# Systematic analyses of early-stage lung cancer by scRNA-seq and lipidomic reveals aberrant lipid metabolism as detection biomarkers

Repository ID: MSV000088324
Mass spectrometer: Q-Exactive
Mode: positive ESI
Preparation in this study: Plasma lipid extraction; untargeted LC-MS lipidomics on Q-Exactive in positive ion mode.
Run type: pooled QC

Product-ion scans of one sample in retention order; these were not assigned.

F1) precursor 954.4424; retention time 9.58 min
86.0971 <26>,
125.0001 <12>,
184.0735 <100>,
185.0767 <8>,
198.0893 <7>,
954.4551 <15>

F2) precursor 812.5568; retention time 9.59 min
60.0816 <4>,
86.0971 <17>,
125.0001 <10>,
184.0735 <100>,
812.5564 <11>

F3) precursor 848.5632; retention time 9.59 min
60.0816 <3>,
86.0971 <21>,
125.0002 <10>,
184.0736 <100>,
185.0772 <6>

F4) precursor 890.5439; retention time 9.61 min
86.0970 <18>,
125.0000 <10>,
184.0734 <100>,
185.0770 <3>,
890.5443 <14>

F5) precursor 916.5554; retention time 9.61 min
86.0971 <22>,
125.0001 <13>,
184.0735 <100>,
185.0770 <3>,
916.5550 <13>

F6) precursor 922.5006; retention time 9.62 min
86.0971 <20>,
91.9301 <8>,
125.0002 <10>,
184.0735 <100>,
185.0776 <7>,
922.5025 <7>

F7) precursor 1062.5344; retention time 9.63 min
86.0970 <21>,
125.0001 <13>,
184.0735 <100>,
185.0768 <6>,
1062.5349 <24>

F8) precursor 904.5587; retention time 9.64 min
86.0971 <17>,
125.0001 <10>,
184.0736 <100>,
185.0773 <4>,
904.5623 <13>

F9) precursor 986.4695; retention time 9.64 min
86.0971 <22>,
125.0001 <12>,
184.0735 <100>,
185.0772 <6>

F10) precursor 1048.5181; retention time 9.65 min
86.0971 <23>,
125.0000 <14>,
184.0736 <100>,
185.0768 <6>,
1048.5166 <25>

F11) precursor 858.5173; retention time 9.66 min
60.0816 <4>,
86.0970 <27>,
125.0001 <12>,
184.0735 <100>,
198.0891 <9>,
858.5177 <21>

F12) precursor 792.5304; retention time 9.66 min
59.0610 <3>,
60.0816 <5>,
86.0970 <26>,
125.0001 <13>,
184.0735 <100>,
792.5279 <22>

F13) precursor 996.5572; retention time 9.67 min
71.0735 <3>,
86.0971 <25>,
91.9291 <5>,
104.1073 <3>,
125.0001 <15>,
184.0736 <100>,
185.0768 <4>,
996.5558 <12>

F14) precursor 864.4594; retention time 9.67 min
60.0815 <5>,
86.0971 <24>,
91.9323 <7>,
125.0001 <10>,
184.0736 <100>,
185.0775 <8>,
864.4654 <12>

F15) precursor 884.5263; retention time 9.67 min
86.0970 <19>,
91.9316 <7>,
125.0001 <12>,
184.0736 <100>,
185.0776 <7>,
848.5425 <4>,
884.5211 <6>

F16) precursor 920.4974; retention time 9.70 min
86.0971 <20>,
125.0002 <11>,
184.0736 <100>,
185.0771 <8>

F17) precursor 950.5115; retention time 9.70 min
86.0971 <22>,
125.0001 <12>,
184.0736 <100>,
185.0773 <5>,
891.5561 <5>,
892.5438 <9>,
950.5130 <10>

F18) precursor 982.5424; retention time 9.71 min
86.0971 <20>,
125.0001 <10>,
184.0735 <100>,
185.0771 <4>,
982.5439 <15>

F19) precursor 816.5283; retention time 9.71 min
59.0613 <3>,
60.0816 <4>,
86.0971 <22>,
125.0001 <10>,
184.0736 <100>,
185.0769 <9>,
816.5319 <14>

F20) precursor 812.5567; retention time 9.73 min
60.0816 <4>,
86.0971 <20>,
125.0001 <12>,
184.0736 <100>,
185.0771 <3>,
812.5570 <10>

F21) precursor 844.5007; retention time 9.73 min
60.0816 <4>,
86.0971 <21>,
125.0001 <11>,
184.0736 <100>,
185.0774 <4>,
844.5028 <10>

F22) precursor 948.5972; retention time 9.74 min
86.0970 <20>,
91.9304 <6>,
124.9997 <10>,
184.0735 <100>,
185.0776 <6>,
890.5458 <16>,
891.5593 <6>

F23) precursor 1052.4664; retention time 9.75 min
86.0971 <26>,
125.0001 <17>,
184.0735 <100>,
185.0768 <6>,
1052.4717 <27>

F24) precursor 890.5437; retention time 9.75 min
86.0971 <19>,
125.0001 <11>,
184.0736 <100>,
185.0770 <3>,
890.5450 <14>

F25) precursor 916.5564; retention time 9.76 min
86.0971 <19>,
125.0001 <12>,
184.0735 <100>,
185.0771 <4>,
469.3303 <4>,
916.5540 <12>

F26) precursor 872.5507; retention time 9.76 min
86.0971 <17>,
125.0001 <9>,
184.0735 <100>,
872.5475 <12>

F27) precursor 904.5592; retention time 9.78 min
86.0970 <17>,
125.0000 <9>,
184.0735 <100>,
185.0769 <3>,
904.5615 <13>

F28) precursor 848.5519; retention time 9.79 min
60.0817 <4>,
86.0971 <19>,
91.9323 <3>,
125.0001 <11>,
184.0737 <100>,
185.0771 <6>

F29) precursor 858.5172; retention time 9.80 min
60.0816 <4>,
86.0971 <22>,
125.0001 <10>,
184.0735 <100>,
185.0772 <3>,
198.0892 <4>,
858.5178 <16>

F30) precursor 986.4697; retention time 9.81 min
86.0971 <21>,
125.0001 <14>,
184.0735 <100>,
185.0770 <7>

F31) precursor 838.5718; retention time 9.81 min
60.0816 <4>,
86.0971 <19>,
91.9311 <4>,
125.0000 <11>,
184.0736 <100>,
838.5739 <9>

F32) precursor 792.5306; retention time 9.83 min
59.0612 <3>,
60.0815 <3>,
86.0971 <22>,
91.9316 <4>,
125.0001 <12>,
184.0736 <100>,
185.0774 <3>,
792.5303 <16>

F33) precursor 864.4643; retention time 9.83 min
60.0815 <4>,
86.0971 <29>,
91.9292 <6>,
125.0002 <14>,
184.0736 <100>,
185.0769 <6>,
864.4618 <12>

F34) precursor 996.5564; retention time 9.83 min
86.0971 <24>,
91.9316 <4>,
125.0001 <14>,
184.0736 <100>,
185.0770 <4>,
996.5566 <11>

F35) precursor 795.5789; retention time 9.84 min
60.0815 <4>,
86.0970 <18>,
91.9292 <4>,
124.9999 <12>,
184.0736 <100>,
185.0772 <6>,
236.1475 <4>

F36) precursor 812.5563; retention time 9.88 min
60.0816 <3>,
86.0971 <15>,
125.0001 <8>,
184.0736 <100>,
185.0771 <4>,
812.5558 <11>

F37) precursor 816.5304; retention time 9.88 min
60.0816 <4>,
86.0971 <23>,
125.0001 <12>,
184.0736 <100>,
185.0770 <5>,
816.5284 <15>

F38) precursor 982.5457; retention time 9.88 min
86.0971 <21>,
125.0001 <12>,
184.0736 <100>,
185.0771 <4>,
982.5461 <13>

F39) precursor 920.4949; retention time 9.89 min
86.0971 <18>,
125.0001 <11>,
184.0736 <100>,
185.0772 <6>

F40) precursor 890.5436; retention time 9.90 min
86.0970 <19>,
125.0000 <11>,
184.0735 <100>,
890.5439 <11>

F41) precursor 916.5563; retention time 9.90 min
86.0971 <18>,
125.0001 <9>,
184.0736 <100>,
185.0771 <3>,
469.3273 <14>,
469.3721 <8>,
470.3326 <6>,
916.5552 <8>

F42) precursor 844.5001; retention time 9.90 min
60.0814 <4>,
86.0971 <20>,
125.0001 <10>,
184.0735 <100>,
844.4992 <8>

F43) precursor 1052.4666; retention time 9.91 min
86.0970 <25>,
91.9320 <4>,
125.0000 <15>,
184.0735 <100>,
185.0767 <4>,
1052.4680 <22>

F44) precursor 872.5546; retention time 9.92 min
86.0971 <21>,
125.0001 <12>,
184.0735 <100>,
872.5530 <10>

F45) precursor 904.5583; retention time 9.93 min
86.0971 <16>,
125.0001 <10>,
184.0736 <100>,
904.5618 <11>

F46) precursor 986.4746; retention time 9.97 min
86.0971 <21>,
125.0001 <12>,
184.0735 <100>,
185.0771 <7>,
950.5010 <4>,
986.4818 <13>

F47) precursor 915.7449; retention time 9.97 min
86.0971 <23>,
91.9304 <4>,
125.0001 <11>,
184.0736 <100>,
469.3191 <16>,
469.3643 <67>,
470.3792 <15>,
880.5787 <4>

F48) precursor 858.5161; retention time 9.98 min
60.0815 <4>,
86.0971 <20>,
91.9319 <5>,
125.0001 <12>,
184.0736 <100>,
185.0770 <4>,
413.2677 <7>,
858.5154 <10>

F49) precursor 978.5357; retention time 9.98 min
86.0970 <23>,
91.9315 <8>,
125.0002 <13>,
184.0736 <100>,
185.0771 <5>,
942.5450 <4>,
978.5396 <22>

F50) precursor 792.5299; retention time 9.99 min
60.0816 <4>,
86.0972 <22>,
125.0002 <10>,
184.0737 <100>,
792.5295 <18>

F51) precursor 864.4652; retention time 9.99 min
60.0816 <5>,
86.0971 <22>,
125.0001 <13>,
184.0736 <100>,
185.0774 <7>

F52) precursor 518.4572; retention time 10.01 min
59.0612 <38>,
88.1127 <100>

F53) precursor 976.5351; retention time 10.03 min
86.0971 <27>,
125.0003 <12>,
184.0736 <100>,
185.0768 <6>,
198.0889 <3>,
940.5493 <4>,
976.5408 <19>

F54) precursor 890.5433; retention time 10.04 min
86.0971 <17>,
125.0001 <9>,
184.0736 <100>,
185.0772 <3>,
890.5447 <17>

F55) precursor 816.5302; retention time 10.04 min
60.0816 <5>,
86.0971 <23>,
91.9303 <6>,
125.0002 <11>,
184.0736 <100>,
185.0777 <5>,
816.5300 <15>

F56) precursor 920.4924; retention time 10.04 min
86.0971 <19>,
125.0001 <11>,
184.0736 <100>,
185.0770 <6>,
920.5024 <7>

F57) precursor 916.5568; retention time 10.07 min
86.0971 <21>,
125.0000 <11>,
184.0735 <100>,
185.0764 <4>,
469.3290 <11>,
469.3760 <3>,
470.3328 <5>,
658.5145 <4>,
880.5798 <6>,
916.5453 <12>

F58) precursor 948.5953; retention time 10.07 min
86.0971 <19>,
125.0001 <11>,
184.0736 <100>,
185.0774 <4>,
890.5436 <24>,
891.5485 <7>

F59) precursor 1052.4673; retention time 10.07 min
86.0971 <23>,
125.0001 <13>,
184.0736 <100>,
185.0775 <5>,
1052.4684 <21>

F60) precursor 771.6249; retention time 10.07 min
59.0612 <100>,
91.9305 <11>,
184.0734 <12>

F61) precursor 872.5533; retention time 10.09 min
86.0971 <19>,
125.0001 <11>,
184.0736 <100>,
872.5477 <9>

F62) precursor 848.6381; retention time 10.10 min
59.0612 <3>,
60.0816 <3>,
86.0971 <20>,
125.0001 <11>,
184.0736 <100>,
185.0772 <4>

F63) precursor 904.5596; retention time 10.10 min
71.0737 <3>,
86.0970 <21>,
125.0002 <12>,
184.0735 <100>,
198.0893 <8>,
904.5571 <13>

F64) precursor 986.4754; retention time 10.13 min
86.0971 <22>,
125.0001 <13>,
184.0736 <100>,
185.0773 <6>,
986.4849 <13>

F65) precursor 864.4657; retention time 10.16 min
86.0971 <20>,
91.9339 <3>,
125.0001 <12>,
184.0735 <100>,
185.0773 <7>,
864.4528 <7>

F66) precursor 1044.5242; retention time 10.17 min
86.0971 <23>,
91.9297 <9>,
125.0002 <13>,
184.0736 <100>,
198.0892 <8>,
1044.5232 <31>

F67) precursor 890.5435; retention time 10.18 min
86.0971 <18>,
125.0001 <11>,
184.0735 <100>,
890.5445 <14>

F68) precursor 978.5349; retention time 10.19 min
71.0735 <3>,
86.0970 <24>,
91.9294 <4>,
125.0001 <12>,
184.0736 <100>,
185.0769 <5>,
198.0900 <4>,
920.5483 <3>,
942.5520 <3>,
978.5361 <15>

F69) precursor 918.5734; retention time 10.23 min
86.0971 <17>,
125.0001 <10>,
184.0736 <100>,
185.0776 <4>,
918.5811 <13>

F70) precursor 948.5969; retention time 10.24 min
86.0970 <19>,
91.9330 <5>,
125.0000 <11>,
184.0736 <100>,
185.0772 <5>,
890.5449 <17>,
891.5422 <7>

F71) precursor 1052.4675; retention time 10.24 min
86.0972 <21>,
91.9280 <3>,
98.9846 <3>,
125.0002 <16>,
184.0736 <100>,
185.0772 <4>,
1052.4677 <25>

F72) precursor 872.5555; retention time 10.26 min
86.0971 <22>,
125.0001 <11>,
184.0736 <100>,
185.0768 <3>,
872.5486 <9>

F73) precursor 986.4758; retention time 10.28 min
86.0971 <20>,
125.0001 <14>,
184.0737 <100>,
185.0771 <6>,
986.4830 <13>

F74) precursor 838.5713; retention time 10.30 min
59.0610 <4>,
86.0972 <18>,
91.9293 <5>,
125.0001 <11>,
184.0736 <100>,
838.5718 <10>

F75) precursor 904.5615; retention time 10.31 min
86.0971 <24>,
91.9285 <3>,
125.0000 <8>,
184.0736 <100>,
904.5618 <11>

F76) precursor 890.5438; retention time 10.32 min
86.0971 <20>,
125.0001 <11>,
184.0735 <100>,
890.5444 <13>

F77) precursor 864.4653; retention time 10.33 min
60.0815 <4>,
86.0971 <24>,
125.0000 <11>,
184.0736 <100>,
185.0779 <7>,
864.4636 <11>

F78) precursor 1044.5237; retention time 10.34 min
86.0971 <32>,
125.0001 <16>,
139.0153 <5>,
184.0737 <100>,
198.0894 <13>,
1044.5234 <43>

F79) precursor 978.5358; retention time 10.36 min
86.0971 <26>,
125.0002 <14>,
184.0736 <100>,
185.0770 <6>,
198.0896 <5>,
942.5605 <5>,
978.5374 <20>

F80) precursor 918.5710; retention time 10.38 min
86.0971 <19>,
125.0001 <11>,
184.0736 <100>,
185.0770 <4>

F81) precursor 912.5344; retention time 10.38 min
86.0972 <27>,
91.9307 <5>,
125.0005 <12>,
146.9817 <6>,
184.0737 <100>,
185.0772 <6>,
657.5051 <9>,
912.5332 <19>

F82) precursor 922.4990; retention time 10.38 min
86.0971 <21>,
125.0001 <11>,
184.0736 <100>,
185.0771 <8>,
922.4969 <8>

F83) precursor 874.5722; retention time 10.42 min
86.0971 <18>,
125.0001 <11>,
184.0736 <100>,
185.0773 <5>,
874.5643 <9>

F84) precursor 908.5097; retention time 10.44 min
86.0971 <20>,
125.0000 <12>,
184.0736 <100>,
185.0775 <5>,
908.5113 <9>

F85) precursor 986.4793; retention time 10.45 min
71.0735 <3>,
86.0971 <21>,
91.9309 <5>,
125.0001 <14>,
184.0736 <100>,
185.0773 <6>,
950.5023 <4>,
986.4844 <14>

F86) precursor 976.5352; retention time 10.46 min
86.0971 <28>,
91.9336 <4>,
125.0001 <15>,
184.0735 <100>,
185.0760 <5>,
198.0896 <5>,
940.5580 <7>,
976.5353 <21>

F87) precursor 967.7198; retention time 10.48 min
86.0971 <24>,
125.0002 <12>,
184.0735 <100>,
185.0768 <5>,
355.2845 <6>,
377.2668 <5>,
469.3291 <60>,
470.3323 <11>,
521.3822 <60>,
522.3852 <10>

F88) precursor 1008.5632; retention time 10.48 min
86.0971 <21>,
91.9304 <4>,
125.0002 <12>,
184.0736 <100>,
185.0769 <4>,
972.5928 <6>,
973.5854 <4>,
1008.5778 <13>

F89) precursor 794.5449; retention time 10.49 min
60.0816 <4>,
86.0971 <23>,
125.0001 <11>,
184.0736 <100>,
794.5466 <23>

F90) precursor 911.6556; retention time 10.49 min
86.0971 <23>,
91.9320 <4>,
125.0001 <11>,
184.0736 <100>,
185.0768 <7>,
413.2664 <31>,
414.2686 <4>,
521.3821 <27>,
522.3884 <6>

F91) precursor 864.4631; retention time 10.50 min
60.0815 <4>,
86.0971 <22>,
125.0001 <11>,
184.0736 <100>,
185.0774 <6>,
864.4636 <10>

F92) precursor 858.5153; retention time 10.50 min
60.0813 <4>,
86.0970 <21>,
91.9286 <7>,
125.0000 <12>,
184.0735 <100>,
283.0184 <5>,
858.5123 <12>

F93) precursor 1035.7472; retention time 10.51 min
86.0971 <24>,
91.9311 <3>,
125.0003 <14>,
184.0736 <95>,
185.0770 <4>,
537.3561 <100>,
538.3629 <14>

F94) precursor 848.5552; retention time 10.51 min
60.0816 <4>,
86.0971 <21>,
125.0001 <10>,
184.0736 <100>,
185.0772 <3>,
848.5564 <10>

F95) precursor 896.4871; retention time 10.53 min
86.0970 <19>,
125.0001 <11>,
184.0736 <100>,
185.0768 <7>,
896.4922 <8>

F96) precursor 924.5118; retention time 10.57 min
86.0970 <21>,
125.0001 <14>,
184.0735 <100>,
185.0770 <7>,
924.5032 <11>

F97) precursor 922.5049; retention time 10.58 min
86.0970 <22>,
125.0000 <14>,
184.0735 <100>,
185.0772 <6>,
922.5083 <11>

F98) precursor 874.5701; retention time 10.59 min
86.0970 <22>,
125.0001 <11>,
184.0735 <100>,
185.0773 <4>,
874.5583 <8>

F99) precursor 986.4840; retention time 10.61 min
86.0971 <20>,
91.9307 <5>,
125.0001 <13>,
184.0735 <100>,
185.0771 <5>,
986.4854 <10>

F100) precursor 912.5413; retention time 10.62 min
86.0971 <25>,
125.0002 <10>,
184.0736 <100>,
185.0766 <8>,
413.2662 <13>,
414.2697 <5>,
521.3819 <11>,
522.3860 <4>,
657.5035 <3>,
912.5465 <19>
